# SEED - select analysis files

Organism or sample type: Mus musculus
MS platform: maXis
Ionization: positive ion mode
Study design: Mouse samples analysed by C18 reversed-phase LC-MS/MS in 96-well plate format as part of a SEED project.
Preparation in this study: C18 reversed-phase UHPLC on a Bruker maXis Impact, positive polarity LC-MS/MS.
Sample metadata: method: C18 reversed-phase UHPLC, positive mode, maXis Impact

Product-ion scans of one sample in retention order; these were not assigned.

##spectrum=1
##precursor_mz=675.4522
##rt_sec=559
mz | Intensity
99.0817 | 5.8
157.1200 | 13.3
652.4424 | 6.5
675.4477 | 100.0

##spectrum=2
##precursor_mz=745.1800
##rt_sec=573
mz | Intensity
158.9615 | 4.8
175.1340 | 5.1
186.1214 | 6.0
215.1465 | 4.6
226.9527 | 4.4
322.2051 | 5.2
331.2105 | 5.4
342.2274 | 4.5
380.2434 | 6.4
409.2635 | 13.8
409.7737 | 6.2
438.2836 | 8.4
438.7950 | 9.1
447.2911 | 8.2
467.3106 | 8.2
467.8106 | 4.9
468.3169 | 5.0
496.3325 | 9.9
496.8420 | 5.8
506.3362 | 4.4
525.3492 | 7.8
525.8508 | 4.6
612.4133 | 7.2
621.4200 | 5.0
679.4596 | 10.4
737.5023 | 11.0
742.1678 | 11.7
745.1827 | 100.0

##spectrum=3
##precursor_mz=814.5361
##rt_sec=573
mz | Intensity
87.0453 | 11.4
175.1305 | 3.4
186.1231 | 2.3
203.1301 | 7.6
261.1709 | 3.9
319.2083 | 2.4
417.2498 | 2.7
791.5252 | 2.4
792.5414 | 2.3
814.5376 | 100.0

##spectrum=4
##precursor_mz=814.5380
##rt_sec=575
mz | Intensity
87.0455 | 18.3
117.0925 | 4.2
200.1219 | 4.1
203.1261 | 3.3
226.9519 | 3.2
233.1800 | 2.7
261.1680 | 6.1
341.1912 | 3.0
589.3530 | 2.8
812.0657 | 3.8
814.5387 | 100.0

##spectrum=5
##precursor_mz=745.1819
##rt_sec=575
mz | Intensity
81.0315 | 5.5
117.0904 | 7.2
157.1052 | 6.3
175.1337 | 4.9
216.9228 | 6.6
313.1997 | 3.9
371.2397 | 3.9
389.2514 | 9.4
409.2693 | 10.1
438.2858 | 9.1
438.7898 | 5.7
447.2933 | 8.1
467.3121 | 5.4
467.8102 | 6.7
496.3404 | 5.1
525.3497 | 10.6
525.8537 | 7.8
563.3863 | 3.9
583.3999 | 7.1
583.8978 | 4.0
621.4125 | 4.4
622.4172 | 4.8
641.4412 | 5.4
679.4692 | 9.9
737.5063 | 7.7
738.5077 | 6.8
741.8409 | 6.2
745.1831 | 100.0

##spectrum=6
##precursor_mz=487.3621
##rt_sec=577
mz | Intensity
90.9771 | 7.5
158.9621 | 11.9
226.9505 | 5.4
485.3506 | 10.5
487.3610 | 100.0

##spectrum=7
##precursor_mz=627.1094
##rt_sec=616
mz | Intensity
90.9772 | 25.6
117.0910 | 30.5
158.9622 | 75.0
216.9243 | 89.3
218.9233 | 21.9
226.9499 | 100.0
233.1707 | 30.0
331.2170 | 23.2
342.2175 | 20.6
380.2216 | 20.1
389.2511 | 24.0
409.2599 | 27.7
409.7636 | 20.1
429.2842 | 23.5
438.2878 | 37.9
447.2944 | 26.9
496.3309 | 24.3
505.3348 | 27.4
563.3848 | 24.3
621.4238 | 34.2
624.9321 | 21.7

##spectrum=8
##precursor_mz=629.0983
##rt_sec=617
mz | Intensity
90.9780 | 3.4
115.0762 | 4.8
117.0902 | 10.6
158.9633 | 5.8
162.9970 | 5.4
218.9172 | 7.0
226.9491 | 6.4
240.9221 | 4.5
313.1938 | 3.5
331.2088 | 5.7
351.2260 | 3.2
380.2469 | 5.8
389.2474 | 7.2
409.2643 | 5.3
438.2813 | 7.7
447.2878 | 9.3
467.3108 | 7.1
505.3361 | 5.3
563.3809 | 9.0
603.4026 | 3.3
621.4083 | 7.0
629.0952 | 100.0

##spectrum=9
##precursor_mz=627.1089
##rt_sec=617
mz | Intensity
90.9755 | 21.8
117.0893 | 27.7
158.9636 | 79.4
175.1335 | 27.2
186.1215 | 21.8
216.9226 | 70.4
226.9486 | 100.0
233.1733 | 35.1
371.2394 | 19.9
380.2487 | 27.5
389.2487 | 33.6
409.2616 | 18.7
409.7672 | 28.0
447.2932 | 42.2
505.3351 | 24.6
621.4149 | 46.2
624.0340 | 20.1

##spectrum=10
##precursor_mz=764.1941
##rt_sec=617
mz | Intensity
117.0921 | 9.8
157.1032 | 9.5
158.9625 | 7.8
175.1298 | 9.1
186.1225 | 13.1
216.9202 | 7.5
226.9522 | 14.7
244.1642 | 6.4
313.1973 | 5.2
380.2435 | 13.1
389.2533 | 5.1
409.2646 | 6.4
409.7719 | 9.3
438.2872 | 11.6
438.7872 | 5.3
447.2879 | 14.4
467.3065 | 12.6
467.8155 | 5.5
496.3236 | 16.9
496.8364 | 11.8
525.3510 | 8.1
554.3743 | 8.1
563.3773 | 7.7
583.3879 | 7.9
679.4620 | 10.0
680.4644 | 6.8
737.5026 | 12.6
764.1943 | 100.0

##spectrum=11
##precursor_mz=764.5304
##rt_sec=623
mz | Intensity
117.0920 | 4.8
157.1254 | 4.5
158.9658 | 5.2
175.1329 | 4.4
186.1272 | 3.9
216.9242 | 4.5
226.9505 | 13.0
244.1655 | 3.5
267.1795 | 3.7
351.2258 | 4.2
380.2506 | 5.9
389.2483 | 5.5
409.2671 | 5.6
438.2853 | 4.6
438.7882 | 3.9
447.2905 | 8.9
467.3149 | 8.8
496.3257 | 10.9
505.3318 | 5.5
525.3492 | 12.8
554.3744 | 6.2
554.8762 | 6.9
563.3846 | 3.9
621.4159 | 4.3
679.4566 | 6.7
737.5081 | 7.3
762.5141 | 4.9
764.5294 | 100.0

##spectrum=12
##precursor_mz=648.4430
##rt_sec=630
mz | Intensity
107.9653 | 3.8
117.0911 | 6.3
158.9643 | 7.4
175.1309 | 4.1
186.1210 | 7.6
226.9515 | 12.1
255.1573 | 3.6
308.8977 | 4.3
313.2036 | 5.4
380.2391 | 5.2
380.7444 | 5.7
389.2512 | 5.0
438.2906 | 5.1
447.2962 | 7.3
467.3079 | 6.1
487.3318 | 4.1
505.3402 | 7.2
525.3492 | 3.7
621.4155 | 5.0
628.7589 | 5.9
646.4233 | 6.8
646.9327 | 8.2
648.4436 | 100.0

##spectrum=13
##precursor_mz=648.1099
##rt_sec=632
mz | Intensity
90.9775 | 4.2
115.0737 | 2.2
117.0901 | 3.2
158.9632 | 4.0
175.1305 | 3.3
186.1252 | 4.6
226.9500 | 7.5
331.2126 | 2.3
351.2274 | 2.7
380.2490 | 3.5
380.7521 | 2.8
389.2563 | 4.2
409.2685 | 2.6
438.2885 | 3.1
447.2990 | 4.0
467.3054 | 2.8
505.3399 | 5.7
563.3759 | 2.8
621.4171 | 5.5
646.4245 | 3.5
648.1092 | 100.0

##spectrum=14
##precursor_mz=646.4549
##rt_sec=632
mz | Intensity
117.0900 | 29.8
158.9618 | 41.1
216.9219 | 43.6
226.9513 | 100.0
233.1740 | 38.9
244.1660 | 29.1
308.9025 | 27.6
313.2025 | 49.5
371.1591 | 28.4
389.2514 | 46.6
409.2647 | 36.4
409.7715 | 44.4
438.2860 | 68.0
438.7833 | 31.6
447.2885 | 27.6
448.2882 | 34.9
467.3109 | 35.6
467.8175 | 28.0
496.3268 | 66.2
505.3324 | 86.9
525.3461 | 40.0
563.3739 | 34.2
621.4160 | 62.5

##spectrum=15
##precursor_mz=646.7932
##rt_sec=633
mz | Intensity
90.9785 | 61.4
117.0895 | 64.1
157.1015 | 31.5
157.1221 | 35.6
158.9632 | 43.5
175.1352 | 33.0
216.9207 | 34.8
226.9532 | 61.4
233.1723 | 30.0
313.1995 | 47.2
371.2394 | 41.9
380.2407 | 43.8
389.2455 | 77.5
400.7627 | 37.5
409.2722 | 59.9
438.2875 | 31.1
447.2939 | 98.9
448.2936 | 28.8
466.3028 | 34.1
496.3284 | 34.4
505.3405 | 50.9
525.3532 | 40.1
545.3642 | 36.0
554.3712 | 30.3
563.3828 | 88.4
621.4176 | 100.0

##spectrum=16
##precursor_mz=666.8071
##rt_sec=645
mz | Intensity
87.0466 | 13.1
90.9768 | 11.5
157.1204 | 9.4
158.9638 | 41.3
175.1351 | 8.6
226.9513 | 100.0
294.9374 | 13.6
409.2582 | 9.3
445.2887 | 9.9
447.2952 | 16.4
505.3372 | 11.4
554.3743 | 14.2
621.4352 | 9.8
648.1094 | 9.0
648.4464 | 10.7
652.1166 | 8.7
663.4255 | 9.7
663.4681 | 9.0
664.4385 | 9.6

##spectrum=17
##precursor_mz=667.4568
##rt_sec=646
mz | Intensity
81.0312 | 4.3
87.0456 | 6.3
90.9771 | 8.3
115.0778 | 3.5
117.0934 | 5.7
158.9637 | 15.5
226.9511 | 45.0
255.1558 | 3.9
352.8317 | 3.7
362.9254 | 4.1
371.2389 | 5.9
380.2463 | 5.1
409.2673 | 5.6
429.2855 | 3.5
438.2993 | 4.8
438.7977 | 4.8
447.2948 | 10.2
467.3137 | 3.4
505.3397 | 5.6
563.3830 | 4.7
621.4208 | 3.9
667.4548 | 100.0

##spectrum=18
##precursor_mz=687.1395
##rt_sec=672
mz | Intensity
87.0460 | 7.2
117.0905 | 5.5
158.9674 | 5.2
175.1322 | 3.4
226.9525 | 3.4
313.2014 | 2.9
371.2407 | 2.9
380.2529 | 3.2
389.2507 | 3.7
409.2646 | 3.9
409.7681 | 6.8
417.2467 | 3.0
438.2853 | 8.5
447.2903 | 6.5
467.3070 | 3.3
467.8124 | 2.7
496.3309 | 5.3
505.3376 | 5.4
525.3492 | 3.0
554.3749 | 4.3
563.3719 | 3.7
621.4097 | 4.2
667.4565 | 3.1
667.7963 | 4.2
668.1324 | 2.6
679.4714 | 4.1
685.4292 | 4.6
687.1389 | 100.0

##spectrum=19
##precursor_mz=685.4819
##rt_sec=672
mz | Intensity
87.0455 | 43.2
90.9790 | 38.3
99.0805 | 49.6
117.0908 | 82.9
157.1024 | 38.3
157.1227 | 36.9
158.9662 | 48.2
162.9942 | 43.7
226.9514 | 61.3
233.1682 | 46.4
244.1661 | 40.1
342.2186 | 39.2
371.2396 | 47.3
380.2483 | 78.8
389.2430 | 45.5
409.2705 | 72.9
438.7870 | 100.0
447.2935 | 89.2
467.3149 | 39.2
496.3300 | 39.6
505.3290 | 46.4
525.8595 | 48.2
554.8738 | 45.0
563.3799 | 59.0
564.3751 | 44.6
621.4147 | 68.9
670.4611 | 39.6
679.4615 | 78.4

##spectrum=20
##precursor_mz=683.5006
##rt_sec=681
mz | Intensity
99.0802 | 54.8
117.0889 | 77.5
157.1049 | 48.2
157.1235 | 44.9
158.9637 | 62.1
175.1337 | 64.0
226.9509 | 59.1
331.2064 | 56.4
342.2130 | 37.6
371.2407 | 71.6
380.2449 | 100.0
380.7467 | 36.6
389.2540 | 95.7
409.2664 | 76.2
438.2901 | 68.0
438.7872 | 68.0
447.2930 | 56.8
448.2949 | 42.9
467.3084 | 99.3
487.3216 | 44.9
496.8344 | 40.6
505.3304 | 68.0
525.8571 | 62.7
554.3649 | 58.4
563.3819 | 57.1
621.4142 | 71.6
679.4626 | 81.8
680.4706 | 56.1

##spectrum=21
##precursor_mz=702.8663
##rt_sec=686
mz | Intensity
87.0461 | 12.5
90.9786 | 7.3
158.9633 | 36.6
162.9987 | 6.2
226.9509 | 100.0
227.9539 | 6.3
294.9373 | 11.2
298.9694 | 5.6
362.9264 | 16.1
430.9188 | 5.9
690.4693 | 7.5
690.7943 | 5.8
699.4651 | 11.1
699.9669 | 5.0

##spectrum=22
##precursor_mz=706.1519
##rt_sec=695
mz | Intensity
90.9777 | 5.7
158.9641 | 11.8
162.9961 | 4.1
175.1338 | 3.9
186.1222 | 5.0
226.9518 | 58.8
227.9536 | 4.8
265.9619 | 4.5
298.9729 | 5.1
322.2029 | 5.8
362.9258 | 6.9
409.2657 | 9.6
409.7741 | 4.5
430.9131 | 6.0
438.2853 | 7.9
447.2988 | 3.8
467.3058 | 5.6
467.8047 | 4.8
496.3268 | 4.9
505.3271 | 4.3
525.3537 | 5.3
563.3784 | 4.7
621.4214 | 5.5
679.4659 | 5.0
680.4620 | 4.0
686.8084 | 6.2
704.4687 | 5.8
706.1485 | 100.0

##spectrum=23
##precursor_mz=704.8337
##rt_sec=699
mz | Intensity
90.9793 | 7.5
117.0896 | 13.2
157.1236 | 4.8
158.9627 | 27.9
175.1318 | 4.9
186.1226 | 5.1
226.9502 | 100.0
294.9362 | 4.6
298.9715 | 9.3
351.2250 | 6.6
362.9272 | 12.9
380.2483 | 4.9
389.2526 | 10.3
409.2681 | 12.9
409.7651 | 5.2
438.2882 | 11.4
438.7921 | 4.4
447.2918 | 9.6
467.3105 | 4.9
467.8066 | 4.5
468.3110 | 4.6
496.3327 | 9.1
505.3350 | 6.6
554.3700 | 5.2
563.3813 | 5.9
583.3892 | 4.4
621.4152 | 8.8
679.4557 | 9.7

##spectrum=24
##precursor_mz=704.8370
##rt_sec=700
mz | Intensity
81.0339 | 7.5
90.9768 | 9.9
157.1209 | 5.7
158.9633 | 34.2
162.9968 | 13.0
175.1329 | 9.5
186.1239 | 9.0
226.9506 | 100.0
233.1728 | 6.5
294.9412 | 7.6
313.1964 | 6.5
362.9288 | 24.2
380.7507 | 6.8
389.2496 | 10.4
409.2707 | 11.7
430.9128 | 8.2
438.2863 | 13.8
438.7948 | 5.8
447.2908 | 16.9
467.3040 | 17.6
496.3364 | 8.8
505.3329 | 10.1
525.3499 | 11.2
555.3729 | 6.2
563.3752 | 8.9
583.3908 | 6.3
621.4134 | 7.2
679.4611 | 10.9

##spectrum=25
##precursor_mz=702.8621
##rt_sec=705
mz | Intensity
90.9786 | 8.6
99.0821 | 6.4
117.0916 | 8.6
157.1045 | 9.7
158.9631 | 34.5
186.1213 | 6.1
226.9513 | 100.0
265.9630 | 5.8
294.9395 | 8.1
331.2103 | 8.7
362.9253 | 8.9
371.2354 | 10.6
380.2440 | 6.2
389.2513 | 13.3
390.2587 | 7.4
409.2624 | 12.8
409.7697 | 13.4
438.2868 | 14.3
438.7901 | 5.8
447.2933 | 14.6
467.3073 | 12.0
467.8094 | 8.6
496.3337 | 15.4
496.8350 | 6.8
505.3336 | 8.4
621.4196 | 5.7
679.4565 | 8.8
699.4700 | 7.8

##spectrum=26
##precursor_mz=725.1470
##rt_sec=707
mz | Intensity
87.0444 | 11.5
158.9627 | 9.7
216.9225 | 5.3
226.9487 | 14.8
706.1486 | 22.6
706.4837 | 29.2
706.8195 | 16.6
707.1652 | 5.5
707.4603 | 5.5
722.4716 | 7.5
725.1428 | 100.0

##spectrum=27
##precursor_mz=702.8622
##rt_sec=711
mz | Intensity
90.9772 | 9.5
117.0904 | 8.6
158.9634 | 26.3
226.9509 | 100.0
294.9427 | 9.2
313.1973 | 5.3
351.2258 | 6.1
362.9270 | 8.1
380.2408 | 5.7
380.7500 | 5.6
389.2483 | 7.6
409.2646 | 11.8
409.7747 | 6.5
438.2867 | 9.2
447.2998 | 8.1
467.3125 | 8.8
496.3362 | 12.1
505.3329 | 8.1
525.3538 | 6.0
563.3700 | 7.8
621.4171 | 11.1
622.4224 | 5.2
679.4501 | 9.6
680.4691 | 6.4
699.4669 | 7.4
699.9667 | 11.3
700.4697 | 8.1
700.9711 | 7.2

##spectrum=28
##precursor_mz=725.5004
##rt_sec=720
mz | Intensity
87.0441 | 5.2
99.0808 | 4.8
117.0923 | 6.1
158.9654 | 4.1
175.1322 | 6.7
216.9231 | 3.4
226.9505 | 7.5
298.9702 | 4.0
322.2023 | 4.9
351.2238 | 5.4
380.2473 | 7.6
380.7508 | 4.2
389.2512 | 6.9
438.2866 | 6.9
447.2981 | 4.7
467.3105 | 11.7
467.8053 | 5.2
496.3314 | 8.3
496.8299 | 5.1
505.3315 | 7.0
525.3604 | 4.7
525.8687 | 5.7
612.4142 | 4.8
679.4647 | 4.7
706.1580 | 6.3
707.1644 | 5.3
710.1555 | 3.5
725.4970 | 100.0

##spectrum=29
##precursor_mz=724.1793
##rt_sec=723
mz | Intensity
87.0464 | 40.4
99.0804 | 33.3
117.0882 | 28.6
157.1241 | 33.3
158.9645 | 48.1
175.1328 | 44.1
186.1256 | 47.8
226.9512 | 68.4
313.2006 | 33.3
371.2416 | 27.3
380.2517 | 37.0
383.0309 | 28.3
389.2547 | 55.6
409.2669 | 100.0
409.7696 | 31.3
438.2854 | 78.5
447.2930 | 68.4
467.3113 | 97.3
467.8102 | 37.7
496.3305 | 45.8
525.3501 | 39.1
525.8646 | 29.6
554.3812 | 30.3
563.3776 | 49.2
583.3813 | 38.4
621.4230 | 35.7
679.4670 | 66.0
721.4726 | 27.6

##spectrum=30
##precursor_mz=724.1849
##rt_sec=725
mz | Intensity
117.0904 | 44.7
157.1224 | 45.0
158.9651 | 55.3
162.9976 | 26.4
175.1329 | 38.1
186.1212 | 27.7
226.9507 | 60.1
233.1736 | 53.8
351.2335 | 30.8
371.2363 | 32.1
380.2499 | 39.3
380.7360 | 26.1
389.2518 | 33.0
409.2658 | 70.8
438.2900 | 40.6
438.7985 | 25.5
447.2908 | 34.6
467.3076 | 69.2
467.8094 | 28.0
496.3306 | 100.0
505.3434 | 45.3
525.3477 | 72.0
583.3903 | 27.7
621.4252 | 55.3
679.4614 | 53.8
680.4706 | 31.8
720.9982 | 32.7
